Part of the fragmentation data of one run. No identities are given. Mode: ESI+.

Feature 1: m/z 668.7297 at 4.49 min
m/z,rel. int.
85.0946,34
89.0536,65
133.0828,110
144.0732,46
146.0912,34
166.0873,71
177.1101,128
188.1008,51
199.1217,50
210.1153,52
221.1364,33
247.2036,52
291.2308,45
407.2032,35
495.2563,36
666.7197,80
667.0663,220
668.7249,1000

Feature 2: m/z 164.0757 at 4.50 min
m/z,rel. int.
105.0285,1000
106.0319,98
164.0760,337

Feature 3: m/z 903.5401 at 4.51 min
m/z,rel. int.
89.0541,17
133.0826,34
166.0881,11
177.1100,20
221.1396,14
247.2045,12
291.2314,19
353.2119,8
860.4868,14
860.9855,10
870.5413,12
871.0360,21
871.5398,13
893.0473,8
900.5274,24
901.0560,100
901.5637,117
903.5383,1000

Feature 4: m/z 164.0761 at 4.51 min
m/z,rel. int.
105.0284,1000
106.0319,98
164.0758,385

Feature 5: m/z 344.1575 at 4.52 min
m/z,rel. int.
105.0285,139
163.0728,1000
164.0761,135

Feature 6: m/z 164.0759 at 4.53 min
m/z,rel. int.
105.0285,1000
106.0321,95
164.0762,376

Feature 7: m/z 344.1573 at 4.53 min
m/z,rel. int.
105.0286,137
163.0727,1000
164.0759,125

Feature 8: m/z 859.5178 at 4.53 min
m/z,rel. int.
89.0537,34
133.0825,68
144.0738,14
165.0889,14
166.0874,13
177.1100,48
188.1015,16
221.1372,23
247.2074,27
265.1656,18
291.2321,35
826.5099,42
827.0102,45
827.5175,24
856.5053,33
857.0311,133
857.5363,120
859.5133,1000

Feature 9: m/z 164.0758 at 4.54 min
m/z,rel. int.
105.0285,1000
106.0319,99
164.0760,408

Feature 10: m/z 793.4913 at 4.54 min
m/z,rel. int.
87.0386,150
89.0537,374
133.0821,976
155.0954,241
175.0938,196
177.1100,711
199.1241,176
221.1363,449
243.1502,196
247.2059,337
265.1653,285
291.2319,527
335.2593,157
760.4686,170
760.9741,230
790.4629,363
790.9929,1000
791.4971,884

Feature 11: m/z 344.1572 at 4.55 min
m/z,rel. int.
105.0283,131
163.0726,1000
164.0759,131

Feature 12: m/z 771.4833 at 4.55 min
m/z,rel. int.
87.0380,165
89.0537,500
133.0820,1000
155.0964,198
175.0935,156
177.1099,761
199.1238,310
221.1367,469
243.1514,223
247.2036,308
265.1656,236
291.2316,499
335.2571,148
738.4557,161
738.9602,183
768.4535,319
768.9807,778
769.4810,635

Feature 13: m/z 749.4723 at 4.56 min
m/z,rel. int.
87.0376,144
89.0537,478
131.0664,178
133.0821,1000
155.0959,158
175.0936,155
177.1098,854
199.1240,329
221.1371,564
243.1514,373
247.2054,174
265.1637,297
291.2318,446
716.9442,176
746.4371,264
746.9673,714
747.4696,560
747.9703,325

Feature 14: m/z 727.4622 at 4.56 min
m/z,rel. int.
89.0538,518
124.0774,178
131.0654,158
133.0820,1000
155.0966,253
165.0885,187
175.0938,169
177.1097,782
199.1237,304
221.1378,422
243.1501,374
247.2049,276
265.1636,254
291.2309,450
292.2359,137
724.4258,284
724.9498,438
725.4504,281

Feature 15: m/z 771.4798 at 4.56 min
m/z,rel. int.
87.0385,211
89.0536,417
133.0820,1000
155.0965,166
165.0880,147
175.0947,190
177.1097,682
199.1227,188
221.1368,426
243.1497,225
247.2047,273
265.1613,234
291.2309,421
738.4564,244
738.9594,292
768.4507,354
768.9767,788
769.4802,640

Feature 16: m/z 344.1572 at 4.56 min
m/z,rel. int.
105.0283,119
163.0725,1000
164.0756,118

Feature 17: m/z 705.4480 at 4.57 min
m/z,rel. int.
133.0820,50
177.1100,46
221.1373,40
365.1360,1000
366.1392,184
702.9375,33

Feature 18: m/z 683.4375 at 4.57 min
m/z,rel. int.
87.0387,141
89.0535,525
124.0772,139
131.0659,141
133.0818,1000
155.0969,202
165.0880,162
177.1103,782
199.1244,268
209.1152,121
221.1375,390
243.1499,277
247.2040,301
265.1647,263
291.2312,397
680.3986,193
680.9112,275
681.4289,203

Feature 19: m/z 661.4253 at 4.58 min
m/z,rel. int.
87.0388,188
89.0537,520
121.0610,176
124.0766,171
133.0818,1000
155.0966,261
165.0886,201
177.1099,721
199.1231,270
221.1368,412
243.1513,275
247.2048,206
265.1647,237
291.2321,398
365.1349,234
658.3867,165
658.9052,267
659.4170,207

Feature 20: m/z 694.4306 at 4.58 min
m/z,rel. int.
89.0537,540
133.0815,1000
144.0727,291
166.0871,331
177.1097,637
188.1022,392
210.1163,233
221.1390,265
232.1283,442
247.2041,334
254.1414,286
276.1552,232
291.2305,581
311.2022,285
333.2143,233
407.2051,249
451.2317,256
694.4315,567

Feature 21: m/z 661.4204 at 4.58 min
m/z,rel. int.
87.0383,183
89.0541,624
121.0602,159
133.0820,1000
155.0965,276
165.0888,217
177.1099,967
199.1237,511
221.1376,619
243.1511,414
247.2054,214
265.1637,313
291.2325,487
365.1360,156
658.3862,336
658.9147,554
659.4197,401
659.9166,225

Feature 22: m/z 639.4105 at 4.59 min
m/z,rel. int.
85.0950,131
89.0539,499
121.0598,177
124.0759,157
133.0822,1000
146.0917,127
155.0963,260
165.0881,214
177.1096,843
199.1229,265
221.1376,430
243.1493,303
247.2045,346
265.1638,191
291.2320,402
636.3723,221
636.8997,309
637.4028,285

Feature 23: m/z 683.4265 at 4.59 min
m/z,rel. int.
87.0385,178
89.0540,544
124.0773,164
133.0820,1000
155.0965,236
165.0880,209
177.1102,836
199.1243,366
221.1372,443
243.1513,376
247.2044,273
265.1636,250
291.2316,567
650.4021,212
650.9070,177
680.3987,385
680.9258,726
681.4305,546

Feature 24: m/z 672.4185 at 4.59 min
m/z,rel. int.
89.0542,604
133.0821,1000
144.0735,252
166.0883,326
177.1096,605
188.1010,286
210.1156,341
221.1376,288
232.1281,326
247.2052,344
254.1426,316
291.2312,513
311.2007,258
333.2173,233
407.2029,235
451.2285,254
669.3848,292
672.4166,403

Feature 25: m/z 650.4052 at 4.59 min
m/z,rel. int.
89.0539,709
133.0820,1000
144.0734,353
166.0875,409
177.1097,588
188.1013,421
210.1149,277
232.1291,292
247.2058,419
254.1421,344
276.1556,295
289.1884,288
291.2309,512
407.2030,328
451.2309,328
495.2574,292
647.3716,294
650.4120,515

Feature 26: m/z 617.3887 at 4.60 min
m/z,rel. int.
85.0950,143
87.0382,124
89.0543,523
121.0612,209
124.0763,148
133.0823,1000
155.0965,197
165.0879,220
177.1097,792
199.1224,309
221.1371,410
243.1508,275
247.2046,261
265.1653,213
291.2319,410
614.3602,387
614.8882,381
615.3911,249

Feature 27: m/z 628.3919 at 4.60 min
m/z,rel. int.
85.0950,243
89.0535,743
133.0818,1000
144.0734,381
166.0883,329
177.1105,557
188.1019,276
210.1161,340
221.1359,251
232.1283,281
247.2032,301
254.1420,299
291.2331,435
311.2025,269
407.2044,254
495.2576,261
625.3558,242
628.3929,316

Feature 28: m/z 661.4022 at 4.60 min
m/z,rel. int.
89.0540,50
121.0610,21
133.0822,112
155.0956,18
165.0884,20
177.1102,100
199.1237,34
221.1369,60
243.1506,40
247.2048,21
265.1648,21
291.2315,44
628.3951,27
628.8931,22
658.3853,47
658.9175,64
659.4180,70
661.3956,1000

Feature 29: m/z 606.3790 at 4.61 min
m/z,rel. int.
85.0957,337
89.0542,738
133.0818,1000
166.0874,382
177.1096,600
188.1009,373
210.1156,403
232.1296,556
247.2047,425
254.1423,453
289.1899,332
291.2322,501
311.2008,310
333.2142,344
407.2054,372
451.2313,479
543.3108,307
603.3458,348

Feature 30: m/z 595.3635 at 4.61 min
m/z,rel. int.
85.0944,22
89.0538,71
121.0595,20
124.0770,21
133.0820,125
155.0961,35
165.0889,35
177.1099,100
199.1233,54
221.1363,54
243.1501,30
247.2038,29
265.1655,22
291.2321,51
592.3479,47
592.8707,45
593.3787,48
595.3563,1000

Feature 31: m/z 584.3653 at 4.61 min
m/z,rel. int.
85.0948,315
89.0540,722
133.0821,1000
144.0743,307
166.0872,318
177.1097,616
188.0997,273
210.1151,238
221.1370,219
232.1279,284
247.2050,294
254.1441,223
291.2313,390
311.2017,242
451.2315,210
581.3300,453
582.3339,239
584.3633,272

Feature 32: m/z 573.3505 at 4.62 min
m/z,rel. int.
85.0953,17
89.0537,69
121.0599,31
133.0818,117
155.0970,41
165.0881,30
177.1103,99
199.1229,40
221.1370,57
243.1504,26
247.2053,37
265.1642,16
291.2325,52
570.3343,35
570.8412,30
570.8582,29
571.3591,30
573.3436,1000

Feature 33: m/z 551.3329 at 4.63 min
m/z,rel. int.
85.0948,26
89.0542,66
121.0601,45
124.0756,22
133.0823,115
155.0945,33
165.0889,41
177.1100,100
199.1231,48
209.1163,21
221.1358,38
243.1508,22
247.2069,21
291.2318,38
548.3221,41
548.8282,40
549.3470,37
551.3302,1000

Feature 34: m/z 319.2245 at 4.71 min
m/z,rel. int.
85.0946,26
86.1001,20
89.0542,68
99.1119,40
107.0627,22
108.0742,10
113.1325,13
131.0702,8
133.0816,46
147.0805,11
150.0595,18
151.0679,9
151.0937,170
182.0502,11
251.1759,13
299.2501,9
317.6993,9
319.2245,1000

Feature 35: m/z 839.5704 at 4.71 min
m/z,rel. int.
133.0828,6
835.6178,14
836.4614,5
836.5031,8
836.6188,10
837.5519,33
839.5703,1000

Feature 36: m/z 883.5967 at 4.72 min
m/z,rel. int.
177.1095,5
879.6454,20
880.6531,7
881.5741,15
881.6498,6
883.5969,1000

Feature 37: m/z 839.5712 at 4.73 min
m/z,rel. int.
835.6152,19
836.6240,9
837.5375,9
837.6170,6
839.5702,1000

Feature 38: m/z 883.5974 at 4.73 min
m/z,rel. int.
133.0808,6
879.6394,12
880.6490,8
881.5790,10
883.5961,1000

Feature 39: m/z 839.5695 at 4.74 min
m/z,rel. int.
835.6168,18
836.6237,9
837.5563,7
839.5695,1000

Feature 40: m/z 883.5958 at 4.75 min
m/z,rel. int.
879.6430,17
880.6427,8
883.5961,1000

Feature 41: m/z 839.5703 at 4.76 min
m/z,rel. int.
835.6188,12
836.6162,8
839.5696,1000

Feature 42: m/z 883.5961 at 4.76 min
m/z,rel. int.
879.6415,13
880.6492,8
883.5961,1000

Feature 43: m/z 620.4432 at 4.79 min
m/z,rel. int.
540.0083,21
617.4244,15
620.4433,1000

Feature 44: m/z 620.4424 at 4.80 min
m/z,rel. int.
540.0075,16
620.4428,1000

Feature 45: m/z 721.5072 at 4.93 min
m/z,rel. int.
89.0518,6
133.0832,12
392.3141,7
719.4276,9
719.4771,8
721.5071,1000

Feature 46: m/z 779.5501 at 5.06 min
m/z,rel. int.
89.0530,81
102.0617,26
124.0763,21
133.0821,102
144.0735,32
146.0906,25
177.1087,94
210.1208,29
221.1358,27
265.1665,35
276.1533,26
355.2773,30
775.5172,23
776.5186,24
777.4859,46
777.5233,35
778.0169,23
779.5487,1000

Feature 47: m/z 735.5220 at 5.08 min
m/z,rel. int.
87.0377,26
89.0529,68
102.0624,50
124.0779,73
133.0822,121
146.0908,60
155.0941,21
168.1060,23
177.1078,79
190.1171,67
199.1254,42
221.1343,48
254.1413,24
265.1674,26
731.5085,21
733.4433,27
733.5019,27
735.5225,1000

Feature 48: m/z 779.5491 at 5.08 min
m/z,rel. int.
89.0535,54
117.0869,33
124.0771,51
133.0822,68
146.0896,25
166.0844,25
175.0906,22
177.1102,65
188.1037,62
210.1161,40
232.1246,36
254.1421,23
298.1682,25
323.8438,24
355.2808,72
775.5693,23
777.4861,25
779.5485,1000

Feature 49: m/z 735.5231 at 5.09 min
m/z,rel. int.
80.0480,49
89.0542,249
102.0625,95
124.0768,84
133.0817,310
144.0750,53
146.0908,120
155.0953,51
166.0866,81
168.1013,52
177.1091,226
188.1021,71
210.1140,59
221.1379,102
232.1288,47
243.1516,50
265.1648,53
735.5217,1000

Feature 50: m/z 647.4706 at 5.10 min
m/z,rel. int.
80.0478,19
87.0375,21
89.0533,74
102.0628,80
124.0785,65
133.0821,117
144.0711,20
146.0897,45
166.0870,36
168.1057,33
177.1109,99
193.1105,19
199.1220,19
210.1135,27
221.1363,46
254.1440,19
437.2339,19
647.4699,1000

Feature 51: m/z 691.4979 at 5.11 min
m/z,rel. int.
87.0371,29
89.0546,86
102.0616,46
117.0868,23
124.0760,89
133.0817,109
146.0899,108
155.0969,31
168.1063,38
177.1101,147
190.1198,32
199.1223,47
221.1369,65
243.1478,39
265.1671,36
510.4173,31
689.4177,26
691.4964,1000

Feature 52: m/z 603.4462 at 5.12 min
m/z,rel. int.
80.0486,38
89.0545,125
102.0629,68
124.0767,102
131.0647,18
133.0823,138
146.0909,69
155.0950,38
168.1031,61
177.1096,69
188.1018,18
193.1116,19
199.1266,32
221.1368,34
254.1399,22
601.3753,19
601.4163,27
603.4438,1000

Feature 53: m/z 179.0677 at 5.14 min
m/z,rel. int.
133.0606,112
161.0566,1000
162.0595,77
179.0668,195

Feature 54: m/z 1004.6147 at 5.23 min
m/z,rel. int.
87.0376,54
89.0535,144
133.0817,246
144.0739,41
146.0898,55
166.0884,52
177.1086,163
188.1003,68
210.1148,57
221.1378,72
232.1336,40
265.1626,67
385.3698,48
988.1070,48
988.3475,37
1002.3757,42
1002.8665,79
1004.6094,1000

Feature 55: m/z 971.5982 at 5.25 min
m/z,rel. int.
87.0380,38
89.0537,90
124.0766,42
133.0828,187
146.0917,50
161.1140,40
166.0854,50
177.1102,198
188.1016,58
199.1246,54
221.1368,90
265.1687,48
955.3347,35
968.6118,41
969.3578,34
969.8398,108
970.0955,150
971.5859,1000

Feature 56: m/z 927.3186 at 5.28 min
m/z,rel. int.
87.0389,44
89.0534,62
117.0875,31
124.0767,41
133.0830,180
144.0731,34
166.0890,41
177.1112,153
199.1223,36
221.1368,78
265.1616,28
910.5723,31
911.3160,31
924.5979,33
924.8323,31
925.0798,49
925.3430,28
927.3133,1000

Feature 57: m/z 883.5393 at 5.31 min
m/z,rel. int.
87.0391,43
89.0541,69
117.0868,30
133.0810,125
134.0851,28
144.0728,32
146.0910,38
155.0961,27
166.0873,26
177.1091,147
221.1372,59
232.1281,30
358.2688,31
377.2108,35
880.8058,44
881.0571,56
881.7970,132
883.5350,1000

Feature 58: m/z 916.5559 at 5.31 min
m/z,rel. int.
89.0542,81
117.0866,35
133.0824,136
166.0858,38
177.1118,93
210.1171,38
221.1368,71
254.1414,36
872.2825,33
872.5310,56
912.6329,63
913.5512,40
913.6357,46
913.8356,43
914.0776,37
914.5449,33
914.8144,155
916.5577,1000

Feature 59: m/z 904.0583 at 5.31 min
m/z,rel. int.
89.0538,290
117.0860,186
133.0820,541
144.0723,122
146.0907,131
166.0871,381
177.1094,398
188.1022,178
221.1345,287
232.1253,131
243.1520,138
254.1435,230
309.1970,119
861.7733,156
887.5628,133
888.5401,144
889.0516,169
904.0619,1000

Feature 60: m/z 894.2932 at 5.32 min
m/z,rel. int.
89.0544,69
133.0817,109
146.0913,37
177.1095,53
188.1004,37
221.1379,52
254.1418,46
265.1642,55
276.1530,44
279.8128,38
287.1727,38
877.7863,36
878.2977,54
891.5623,54
891.8090,48
892.0607,44
892.3156,37
894.2929,1000

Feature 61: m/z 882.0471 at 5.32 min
m/z,rel. int.
87.0382,153
89.0544,155
117.0876,118
124.0763,147
133.0813,604
166.0859,176
177.1106,522
188.1029,210
199.1262,133
221.1357,277
232.1291,208
276.1517,128
380.2875,111
839.2599,129
839.5076,207
850.0270,113
866.7922,156
882.0487,1000

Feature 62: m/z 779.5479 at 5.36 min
m/z,rel. int.
89.0546,16
133.0847,47
166.0860,11
177.1129,30
188.1018,13
254.1418,16
276.1605,11
421.2457,9
775.5453,30
775.9529,14
776.4603,11
776.4964,13
776.5521,15
776.9507,16
777.4880,9
777.5168,12
777.9737,10
779.5486,1000

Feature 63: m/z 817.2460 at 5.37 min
m/z,rel. int.
89.0536,95
133.0816,143
166.0889,107
177.1116,122
210.1185,50
221.1361,88
232.1287,59
254.1444,46
377.2106,51
757.5720,53
801.5914,48
813.5216,63
813.5693,52
814.5135,50
814.5761,46
815.5206,85
815.5773,45
817.2455,1000

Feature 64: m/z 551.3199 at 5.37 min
m/z,rel. int.
89.0538,30
125.0194,24
133.0818,29
177.1087,46
200.7945,25
205.1916,43
206.1950,24
395.1799,27
413.3372,33
414.3342,24
449.2447,36
495.2484,32
533.4017,36
548.3943,34
549.3029,126
549.3338,131
549.3832,134
551.3192,1000

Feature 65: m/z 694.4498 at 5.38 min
m/z,rel. int.
691.3637,36
691.4954,1000
691.9773,42
692.3706,44
692.5006,516
692.8958,34
694.4478,829

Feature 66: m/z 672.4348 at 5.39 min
m/z,rel. int.
89.0542,80
133.0823,111
166.0902,17
177.1090,76
210.1134,22
283.2615,34
299.2988,21
639.4228,19
651.6188,31
661.4437,21
669.4200,18
669.5132,71
669.9579,117
670.3634,39
670.4526,65
670.5135,41
670.8633,37
672.4334,1000

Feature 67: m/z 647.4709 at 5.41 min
m/z,rel. int.
89.0543,8
117.0852,7
133.0828,16
144.0730,8
166.0905,7
175.1256,6
177.1112,16
195.1481,7
254.1393,9
527.3885,10
528.3918,10
617.4084,11
639.4310,8
644.4499,12
645.3969,13
645.4219,13
645.4557,14
647.4708,1000

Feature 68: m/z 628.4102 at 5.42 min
m/z,rel. int.
89.0535,56
133.0819,74
166.0864,23
177.1095,38
188.1035,16
221.1362,24
232.1306,24
545.4037,517
546.4052,214
547.4059,62
595.4039,19
625.0363,20
625.4830,47
625.9345,58
626.4234,46
626.4808,17
628.4086,1000

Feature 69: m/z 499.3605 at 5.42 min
m/z,rel. int.
85.0975,9
233.1883,9
239.2339,11
260.1188,9
279.2235,10
310.2177,10
313.2795,9
314.2804,12
423.3281,8
439.3513,11
457.3322,10
480.3921,15
483.3696,37
496.3448,35
497.2764,15
497.3247,37
497.3580,70
499.3615,1000

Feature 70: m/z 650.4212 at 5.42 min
m/z,rel. int.
647.3409,1000
647.4701,787
648.3456,328
648.4733,345
650.4213,362

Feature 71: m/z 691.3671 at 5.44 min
m/z,rel. int.
89.0555,13
124.0775,11
133.0823,20
177.1125,17
297.1673,10
309.2802,19
408.2748,10
571.4175,21
572.4164,17
596.2987,10
611.4744,13
687.5013,17
688.4628,21
688.5104,46
688.9030,11
689.4375,28
689.4933,15
691.3688,1000

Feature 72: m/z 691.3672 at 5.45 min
m/z,rel. int.
89.0548,8
133.0834,23
146.0920,7
177.1088,18
191.7682,8
309.2782,15
571.4133,21
572.4209,8
590.4249,7
611.4827,7
687.4880,10
688.4266,7
688.5113,22
689.1546,12
689.4049,14
689.4484,18
689.4825,23
691.3676,1000

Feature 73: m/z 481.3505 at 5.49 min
m/z,rel. int.
85.0978,17
113.0226,12
154.0897,12
199.1183,22
239.2429,22
243.1484,20
270.2640,18
293.2099,16
337.2817,13
344.1431,19
464.3703,21
465.3697,19
474.2086,13
477.4271,13
478.3325,27
479.3462,71
479.4122,13
481.3515,1000

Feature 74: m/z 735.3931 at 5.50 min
m/z,rel. int.
177.1121,9
195.1388,10
261.1206,10
393.2072,20
469.2488,11
496.8276,13
516.3289,8
615.4476,29
633.4700,12
634.3996,8
634.4524,16
635.4598,24
655.4961,15
731.5239,49
732.4625,26
732.5204,50
733.5110,45
735.3924,1000

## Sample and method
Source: Homo sapiens
Mass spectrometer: maXis
Material: skin
Clinical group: healthy
Title: DrugMetabolism
Keywords: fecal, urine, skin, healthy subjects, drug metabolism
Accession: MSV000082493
